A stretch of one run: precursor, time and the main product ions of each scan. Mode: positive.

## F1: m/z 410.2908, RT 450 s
(110.136,36) (195.135,7) (209.147,4) (221.145,3) (235.157,4) (291.209,25) (302.233,4) (319.201,12) (326.231,8) (333.251,50) (334.253,11) (349.244,5) (351.223,3) (361.242,56) (362.246,15) (393.265,100) (394.268,25) (410.291,5)

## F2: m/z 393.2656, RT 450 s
(95.120,4) (110.136,71) (195.135,12) (209.147,6) (221.145,6) (222.150,3) (235.157,5) (249.170,3) (291.209,27) (319.201,21) (326.231,11) (333.250,45) (334.254,12) (349.243,4) (351.224,4) (361.242,67) (376.272,7) (393.265,100)

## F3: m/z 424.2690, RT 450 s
(116.143,8) (130.132,3) (136.140,3) (147.115,4) (174.140,4) (179.130,28) (186.137,3) (204.180,11) (238.131,3) (242.151,17) (244.202,3) (246.217,24) (256.200,5) (284.191,13) (316.211,24) (392.244,12) (406.259,3) (424.268,100)

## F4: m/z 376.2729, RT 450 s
(125.139,4) (209.168,16) (218.166,8) (275.202,9) (292.225,17) (302.208,14) (376.272,100)

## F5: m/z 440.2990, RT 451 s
(179.130,100) (204.180,32) (226.159,31) (230.226,12) (246.217,59) (300.219,70) (332.239,67) (376.252,56) (408.274,67) (440.298,79)

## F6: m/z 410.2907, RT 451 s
(110.136,43) (195.136,9) (209.147,5) (221.144,4) (228.174,4) (235.157,5) (291.209,27) (302.233,9) (319.200,13) (326.230,8) (333.250,53) (334.253,12) (349.244,5) (361.242,59) (378.266,5) (393.265,100) (394.268,28) (410.290,8)

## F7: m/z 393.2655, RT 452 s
(95.120,6) (110.136,77) (195.135,15) (221.144,8) (223.122,4) (224.131,2) (235.156,6) (249.169,4) (277.159,3) (291.209,28) (319.200,21) (326.230,10) (333.250,48) (334.253,10) (349.242,5) (361.242,75) (376.272,18) (393.265,100)

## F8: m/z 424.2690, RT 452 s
(116.143,15) (147.114,4) (179.130,33) (186.138,5) (204.179,9) (210.143,6) (230.225,10) (238.131,5) (242.150,16) (246.217,25) (256.200,5) (284.190,13) (316.211,23) (318.225,5) (380.246,4) (392.244,14) (408.275,5) (424.267,100)

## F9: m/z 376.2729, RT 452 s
(125.139,3) (209.168,15) (218.167,7) (275.202,9) (292.225,19) (302.208,14) (376.272,100)

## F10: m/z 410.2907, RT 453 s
(110.136,47) (195.135,10) (209.147,5) (228.174,12) (260.194,5) (270.213,6) (291.210,28) (302.234,23) (319.201,14) (326.230,8) (333.251,54) (334.253,13) (349.244,5) (361.243,60) (378.267,12) (393.265,100) (408.274,5) (410.290,18)

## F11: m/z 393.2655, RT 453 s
(110.135,85) (195.135,21) (209.148,10) (291.210,32) (319.201,25) (333.251,48) (334.255,11) (361.242,79) (376.272,50) (393.266,100)

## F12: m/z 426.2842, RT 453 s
(174.140,4) (179.130,4) (188.189,8) (198.170,3) (226.159,6) (230.225,19) (238.131,5) (244.165,18) (246.217,14) (286.205,14) (300.219,4) (316.211,4) (318.227,23) (376.252,8) (394.261,10) (408.275,17) (424.268,18) (426.284,100)

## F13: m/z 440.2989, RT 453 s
(120.152,4) (147.115,5) (161.126,3) (179.130,10) (198.170,13) (224.180,2) (226.159,40) (230.226,15) (240.209,6) (256.200,28) (258.179,24) (268.197,30) (300.219,83) (332.240,96) (376.252,60) (408.275,75) (438.283,7) (440.299,100)

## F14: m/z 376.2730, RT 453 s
(125.139,4) (209.169,15) (218.167,8) (275.202,8) (292.225,17) (302.209,15) (376.273,100)

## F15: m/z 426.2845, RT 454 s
(146.120,4) (174.141,5) (179.130,4) (188.189,12) (198.171,4) (206.195,4) (226.159,7) (230.226,23) (244.166,23) (246.217,16) (286.205,16) (300.218,6) (318.226,27) (376.252,8) (394.261,10) (408.276,15) (424.269,8) (426.284,100)

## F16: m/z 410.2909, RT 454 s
(110.136,43) (195.135,8) (228.174,28) (230.225,8) (260.194,13) (270.213,17) (291.210,27) (302.234,53) (319.200,13) (326.231,7) (333.251,51) (334.254,12) (349.244,6) (361.242,61) (378.268,31) (393.266,100) (408.276,14) (410.290,40)

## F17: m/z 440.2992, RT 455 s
(93.130,4) (120.152,3) (134.125,3) (147.115,3) (186.138,8) (198.170,12) (226.159,41) (230.226,18) (240.209,6) (256.200,30) (258.178,28) (268.197,31) (284.225,5) (300.218,95) (332.240,96) (376.252,64) (408.276,70) (440.298,100)

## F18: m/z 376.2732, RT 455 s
(126.123,3) (209.168,14) (218.167,8) (275.202,9) (292.226,15) (302.209,13) (376.273,100)

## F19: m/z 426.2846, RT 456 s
(120.151,4) (146.120,4) (174.141,5) (188.189,12) (198.171,4) (226.158,7) (228.210,4) (230.226,26) (244.165,24) (246.217,16) (286.205,17) (300.219,6) (318.226,28) (376.252,9) (394.260,10) (408.274,16) (424.268,5) (426.284,100)

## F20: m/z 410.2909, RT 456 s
(110.135,40) (195.136,7) (200.186,10) (228.174,46) (230.226,13) (242.223,6) (260.195,18) (270.213,24) (286.242,8) (291.210,26) (302.234,100) (333.251,45) (349.243,6) (361.243,54) (378.267,57) (393.265,78) (408.275,26) (410.290,68)

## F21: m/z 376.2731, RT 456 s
(125.140,4) (209.169,14) (218.167,7) (275.203,8) (292.226,17) (302.209,13) (376.272,100)

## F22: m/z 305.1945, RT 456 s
(109.141,9) (119.157,12) (131.151,10) (135.108,13) (145.161,8) (159.135,7) (201.206,7) (257.184,18) (275.191,35) (305.194,100)

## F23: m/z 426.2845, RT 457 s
(174.141,5) (188.189,12) (198.171,4) (206.195,3) (210.143,3) (226.158,7) (228.210,4) (230.226,25) (244.166,24) (246.217,17) (286.205,17) (300.218,6) (318.227,29) (376.252,10) (394.260,10) (408.275,16) (424.269,4) (426.284,100)

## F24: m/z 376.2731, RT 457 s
(125.139,3) (209.169,16) (218.167,8) (275.202,8) (292.226,18) (302.209,13) (376.273,100)

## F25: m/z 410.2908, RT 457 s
(110.136,19) (134.161,2) (228.174,44) (230.226,12) (238.131,4) (260.194,17) (270.212,26) (291.209,11) (302.234,100) (333.251,22) (361.243,28) (378.267,51) (393.266,44) (408.275,24) (410.290,59)

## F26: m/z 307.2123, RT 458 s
(109.141,35) (117.142,16) (121.135,22) (131.151,17) (133.129,12) (135.108,47) (145.162,16) (159.135,19) (173.182,7) (201.206,7) (229.195,20) (247.201,32) (257.183,33) (273.176,9) (275.191,100) (291.219,10) (305.195,14) (307.212,41)

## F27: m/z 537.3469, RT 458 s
(126.159,5) (230.226,100) (422.289,15) (537.345,29)

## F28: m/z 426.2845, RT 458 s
(120.152,3) (174.141,5) (188.189,11) (198.171,3) (210.143,3) (226.159,7) (228.211,4) (230.226,23) (244.166,22) (246.217,15) (286.206,16) (300.219,6) (318.226,27) (376.252,9) (394.261,9) (408.275,16) (424.269,3) (426.284,100)

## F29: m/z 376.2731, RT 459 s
(125.139,4) (209.169,15) (218.167,7) (275.201,9) (292.226,17) (302.209,13) (376.273,100)

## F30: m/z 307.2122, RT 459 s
(109.141,28) (117.142,22) (131.151,27) (133.130,20) (135.108,28) (136.111,4) (145.161,18) (159.135,33) (173.146,7) (187.158,8) (201.207,8) (229.194,24) (247.201,20) (257.184,48) (273.176,9) (275.191,100) (291.220,10) (307.212,57)

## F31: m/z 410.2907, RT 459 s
(110.135,12) (188.189,3) (228.174,48) (230.226,15) (242.224,5) (260.194,22) (270.213,27) (286.241,7) (302.234,100) (333.251,12) (336.226,5) (361.243,19) (378.267,53) (393.266,24) (408.275,32) (410.290,64)

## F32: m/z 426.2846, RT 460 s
(120.151,3) (146.119,4) (174.141,5) (188.189,11) (198.170,4) (210.142,3) (226.158,6) (228.211,4) (230.225,24) (244.165,23) (246.217,16) (286.204,17) (300.218,6) (318.226,29) (376.251,9) (394.260,10) (408.274,17) (426.283,100)

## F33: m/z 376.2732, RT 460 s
(125.139,3) (209.168,15) (218.167,7) (275.202,12) (292.225,19) (302.208,16) (376.272,100)

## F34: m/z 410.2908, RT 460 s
(228.174,45) (230.226,14) (232.204,4) (238.131,7) (260.193,18) (270.212,26) (286.241,6) (302.233,100) (333.251,9) (336.224,5) (361.242,15) (378.267,65) (393.266,17) (408.275,43) (410.289,71)

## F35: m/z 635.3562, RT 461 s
(230.224,2) (327.176,16) (329.191,100) (331.206,21)

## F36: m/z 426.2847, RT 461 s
(146.119,3) (174.142,4) (188.189,11) (198.171,4) (206.195,3) (226.159,7) (228.211,4) (230.225,25) (244.165,23) (246.217,15) (256.200,3) (286.204,17) (300.218,5) (318.226,28) (376.252,9) (394.260,10) (408.275,16) (426.284,100)

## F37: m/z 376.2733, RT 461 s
(126.123,3) (209.169,16) (218.167,8) (275.202,8) (292.225,16) (302.209,14) (376.272,100)

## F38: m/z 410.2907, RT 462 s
(110.135,6) (200.186,11) (228.174,47) (230.226,13) (236.153,7) (238.132,6) (260.193,19) (270.212,26) (286.241,5) (302.234,100) (314.233,8) (333.250,6) (361.242,14) (376.227,5) (378.267,55) (393.265,13) (408.275,69) (410.289,70)

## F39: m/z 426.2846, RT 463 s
(120.151,4) (146.120,4) (174.141,5) (179.130,4) (188.189,12) (198.171,4) (206.194,4) (226.158,7) (230.225,26) (244.165,26) (246.217,17) (286.204,18) (300.218,6) (318.226,30) (376.251,9) (394.260,11) (408.275,17) (426.284,100)

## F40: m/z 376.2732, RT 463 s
(125.139,3) (209.168,13) (218.166,8) (275.201,9) (292.225,17) (302.209,14) (376.272,100)

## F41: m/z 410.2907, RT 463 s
(116.143,5) (200.186,12) (228.173,52) (230.225,15) (236.153,7) (238.132,5) (242.223,5) (260.194,21) (270.212,30) (286.241,7) (302.234,100) (314.232,7) (336.225,5) (361.242,15) (376.227,5) (378.267,57) (408.275,69) (410.289,75)

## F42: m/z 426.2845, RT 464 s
(120.151,4) (146.119,4) (174.141,6) (188.189,12) (198.170,4) (210.142,4) (226.158,8) (228.209,4) (230.225,27) (244.165,25) (246.217,17) (286.204,19) (300.218,7) (318.226,30) (376.251,10) (394.260,10) (408.274,16) (426.283,100)

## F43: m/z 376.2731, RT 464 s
(125.139,3) (209.168,15) (218.166,7) (275.201,8) (292.225,15) (302.208,13) (376.272,100)

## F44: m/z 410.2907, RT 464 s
(116.143,5) (186.138,2) (200.186,11) (228.173,44) (230.225,12) (232.204,3) (238.131,5) (260.193,21) (270.212,24) (286.241,5) (302.233,100) (314.232,3) (333.250,4) (336.225,5) (361.242,11) (378.266,56) (408.274,40) (410.289,69)

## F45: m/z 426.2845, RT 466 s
(120.151,4) (146.119,4) (174.141,6) (179.130,4) (188.189,12) (198.170,4) (206.194,4) (226.159,8) (230.225,27) (244.165,25) (246.217,18) (286.204,18) (300.218,7) (318.226,31) (376.252,9) (394.260,10) (408.274,18) (426.283,100)

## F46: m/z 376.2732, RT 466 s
(125.139,3) (209.168,14) (218.167,7) (275.201,9) (292.226,17) (302.208,14) (376.272,100)

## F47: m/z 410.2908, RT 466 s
(116.143,4) (186.138,4) (200.186,9) (228.174,49) (230.226,11) (232.204,4) (238.131,5) (242.222,6) (260.193,20) (270.212,30) (286.240,6) (287.242,3) (302.233,100) (336.224,5) (361.244,9) (378.266,53) (408.275,21) (410.290,58)

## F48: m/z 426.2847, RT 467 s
(120.151,4) (146.120,5) (174.141,5) (179.130,4) (188.189,14) (198.171,5) (226.158,8) (230.225,28) (244.166,28) (246.217,20) (286.205,18) (300.218,7) (318.226,32) (376.253,10) (394.261,10) (408.275,17) (424.269,6) (426.284,100)

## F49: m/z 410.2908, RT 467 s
(116.144,3) (200.185,10) (228.174,48) (230.225,8) (232.204,3) (238.131,5) (242.223,6) (260.194,22) (270.212,29) (286.241,6) (302.234,100) (336.224,5) (348.223,3) (361.242,10) (378.267,59) (390.230,2) (408.274,13) (410.290,63)

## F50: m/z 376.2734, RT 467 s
(125.139,3) (209.169,15) (218.167,9) (275.202,10) (292.225,17) (302.209,15) (376.273,100)

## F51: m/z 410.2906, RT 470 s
(186.137,3) (200.186,12) (228.173,49) (230.225,10) (232.205,3) (238.131,4) (242.223,5) (244.201,3) (260.194,22) (270.212,26) (286.242,7) (287.241,3) (302.233,100) (336.224,5) (361.242,8) (378.266,53) (408.274,9) (410.289,54)

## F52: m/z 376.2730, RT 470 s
(125.139,3) (209.168,17) (218.166,7) (275.201,9) (292.225,17) (302.208,13) (376.272,100)

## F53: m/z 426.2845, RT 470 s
(116.143,12) (120.151,4) (146.120,4) (174.140,6) (188.189,13) (206.194,4) (226.158,8) (230.225,26) (244.165,23) (246.217,17) (286.204,20) (300.219,7) (318.226,29) (376.251,10) (394.261,13) (408.274,15) (424.266,6) (426.283,100)

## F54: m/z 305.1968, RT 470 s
(131.152,15) (147.140,10) (159.172,7) (173.146,5) (191.187,7) (227.177,7) (245.185,9) (273.175,100) (305.196,31)

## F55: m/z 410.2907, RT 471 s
(186.137,3) (200.185,11) (228.174,47) (230.225,9) (232.204,3) (238.130,3) (242.223,6) (244.202,2) (260.194,22) (270.212,27) (286.241,7) (302.233,100) (319.200,3) (336.225,4) (361.242,9) (378.267,51) (408.275,7) (410.290,51)

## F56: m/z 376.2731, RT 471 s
(125.140,3) (209.168,15) (218.166,7) (275.202,9) (292.225,16) (302.208,15) (376.272,100)

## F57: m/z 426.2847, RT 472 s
(116.143,23) (120.152,6) (146.120,4) (174.140,6) (188.188,13) (206.195,4) (226.158,8) (230.225,28) (244.165,24) (246.217,18) (258.214,3) (286.204,15) (318.226,31) (376.251,9) (394.260,9) (408.274,13) (424.270,6) (426.283,100)

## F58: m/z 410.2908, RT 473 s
(186.137,2) (190.205,2) (200.186,9) (228.174,47) (230.225,8) (232.205,4) (238.131,3) (242.223,5) (244.202,2) (260.193,20) (270.212,26) (286.242,6) (302.233,100) (336.225,5) (361.243,8) (378.267,52) (408.275,8) (410.290,54)

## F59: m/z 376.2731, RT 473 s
(125.139,3) (209.169,14) (218.167,6) (275.202,9) (292.225,14) (302.208,12) (376.273,100)

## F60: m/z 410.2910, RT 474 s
(186.138,3) (200.186,9) (228.174,48) (230.225,9) (232.205,3) (238.132,3) (242.223,5) (260.194,22) (270.212,27) (286.241,6) (287.240,3) (302.234,100) (319.201,3) (336.225,4) (361.242,7) (378.267,53) (408.274,7) (410.290,56)

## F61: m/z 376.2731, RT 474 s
(125.139,3) (209.168,14) (218.166,8) (275.202,9) (292.225,17) (302.208,12) (376.272,100)

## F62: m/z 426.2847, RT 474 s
(116.143,21) (174.139,5) (188.189,12) (226.157,7) (230.225,27) (244.165,24) (246.217,18) (248.231,4) (286.205,15) (318.225,28) (394.261,11) (408.274,15) (426.283,100)

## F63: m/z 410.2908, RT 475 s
(186.137,3) (200.185,11) (228.174,51) (230.225,9) (232.204,4) (242.222,5) (244.202,2) (260.194,22) (270.212,28) (286.241,7) (287.239,3) (302.233,100) (319.200,2) (336.224,5) (361.242,8) (378.266,54) (408.274,6) (410.290,53)

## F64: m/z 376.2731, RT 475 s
(125.139,3) (209.169,14) (218.166,8) (275.203,8) (292.225,15) (302.208,13) (376.272,100)

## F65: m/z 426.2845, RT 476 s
(116.143,21) (147.117,5) (174.141,6) (188.189,13) (230.227,24) (244.166,26) (246.217,20) (286.204,20) (318.227,36) (376.249,8) (394.262,14) (408.276,19) (426.283,100)

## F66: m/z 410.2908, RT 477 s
(186.137,3) (200.186,10) (228.174,47) (230.225,8) (232.205,3) (242.223,5) (244.202,2) (260.194,20) (270.213,26) (286.242,7) (287.240,2) (302.233,100) (336.224,4) (348.224,3) (361.243,8) (378.267,54) (408.275,7) (410.290,54)

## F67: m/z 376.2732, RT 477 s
(125.139,3) (209.168,15) (218.166,7) (275.202,8) (292.225,17) (302.208,13) (358.265,1) (376.272,100)

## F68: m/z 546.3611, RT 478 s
(119.157,6) (138.154,4) (156.136,36) (196.155,35) (210.167,16) (415.291,100) (510.341,9) (528.348,33)

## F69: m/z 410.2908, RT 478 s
(186.138,3) (200.185,10) (228.173,50) (230.225,9) (232.204,3) (238.132,3) (242.222,5) (260.193,20) (270.212,27) (286.241,7) (287.240,3) (302.233,100) (336.225,5) (348.223,4) (361.242,9) (378.266,54) (408.273,7) (410.289,55)

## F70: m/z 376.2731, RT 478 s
(125.139,3) (209.168,14) (218.166,7) (275.202,9) (292.225,17) (302.208,13) (376.272,100)

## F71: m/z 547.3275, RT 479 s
(119.157,8) (138.154,6) (156.136,27) (196.155,27) (210.167,14) (415.291,65) (528.347,24) (547.326,100)

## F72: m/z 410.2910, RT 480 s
(200.186,9) (228.174,48) (230.226,9) (232.204,3) (238.131,2) (242.223,5) (244.201,3) (260.193,21) (270.212,28) (286.241,7) (287.240,3) (302.233,100) (319.200,3) (336.225,5) (361.242,8) (378.267,54) (408.275,7) (410.290,56)

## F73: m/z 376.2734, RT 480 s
(125.139,3) (209.169,14) (218.166,7) (275.202,8) (292.225,16) (302.208,13) (376.272,100)

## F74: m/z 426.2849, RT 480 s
(146.118,5) (188.190,7) (226.157,5) (230.225,24) (244.166,20) (318.225,27) (408.275,19) (426.284,100)

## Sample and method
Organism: Streptomyces sp.
Material: culture supernatant and cell pellet extract
Time: 12 days
Medium: SM10
Method: positive mode LC-MS/MS
Strain: SCSIO 001680 (strain 63)
Title: Streptomyces sp. SCSIO 001680 associated with nudibranch
Keywords: streptomyces metablom
Repository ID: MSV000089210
